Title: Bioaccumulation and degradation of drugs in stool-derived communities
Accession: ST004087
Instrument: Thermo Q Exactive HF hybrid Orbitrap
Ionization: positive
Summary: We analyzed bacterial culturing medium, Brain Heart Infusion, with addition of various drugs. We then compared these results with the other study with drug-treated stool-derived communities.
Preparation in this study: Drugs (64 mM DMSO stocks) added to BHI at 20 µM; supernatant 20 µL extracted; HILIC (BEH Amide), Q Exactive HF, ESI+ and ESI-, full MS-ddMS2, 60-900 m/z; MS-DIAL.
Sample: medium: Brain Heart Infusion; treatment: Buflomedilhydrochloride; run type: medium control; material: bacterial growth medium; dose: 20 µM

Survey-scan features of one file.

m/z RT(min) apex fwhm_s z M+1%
474.2563 2.68 4.3e5 11 - -
522.3027 2.68 3.8e5 4 - -
381.2134 2.68 3.6e5 3 - -
136.0216 2.68 3.2e5 22 - -
388.1353 2.69 1.1e6 2 - -
133.0608 2.69 9.6e5 3 - -
382.2451 2.69 7.7e5 5 - -
491.2827 2.69 5.6e5 2 - -
499.2876 2.69 5.1e5 5 - -
242.1135 2.69 5.0e5 2 - -
459.2450 2.69 4.6e5 4 - -
308.1273 2.69 4.4e5 2 - -
61.5365 2.69 3.9e5 2 - -
509.2437 2.69 3.8e5 2 - -
265.0854 2.69 3.8e5 2 - -
268.1268 2.69 1.7e6 3 - -
233.1496 2.69 1.5e6 3 - -
118.0613 2.69 1.4e6 2 - -
276.1374 2.69 8.6e5 2 - -
61.5356 2.69 4.5e5 2 - -
519.2538 2.69 4.2e5 2 - -
497.2719 2.70 4.2e6 3 1 22
437.2031 2.70 4.1e6 3 1 23
290.1710 2.70 3.6e6 2 1 14
528.2303 2.70 2.5e6 2 1 26
83.0608 2.70 2.4e6 2 - -
423.1978 2.70 2.1e6 3 - -
375.1875 2.70 1.9e6 3 - -
277.1394 2.70 1.8e6 5 - -
271.1288 2.70 1.6e6 2 - -
280.2019 2.70 1.5e6 3 - -
374.2033 2.70 1.4e6 2 - -
157.0608 2.70 1.2e6 4 - -
527.2818 2.70 8.8e5 4 - -
418.2293 2.70 7.7e5 2 - -
462.2566 2.70 7.0e5 2 - -
565.2621 2.70 6.9e5 3 1 49
363.1510 2.70 6.9e5 2 - -
492.2666 2.70 6.3e5 3 - -
508.2382 2.70 6.3e5 2 - -
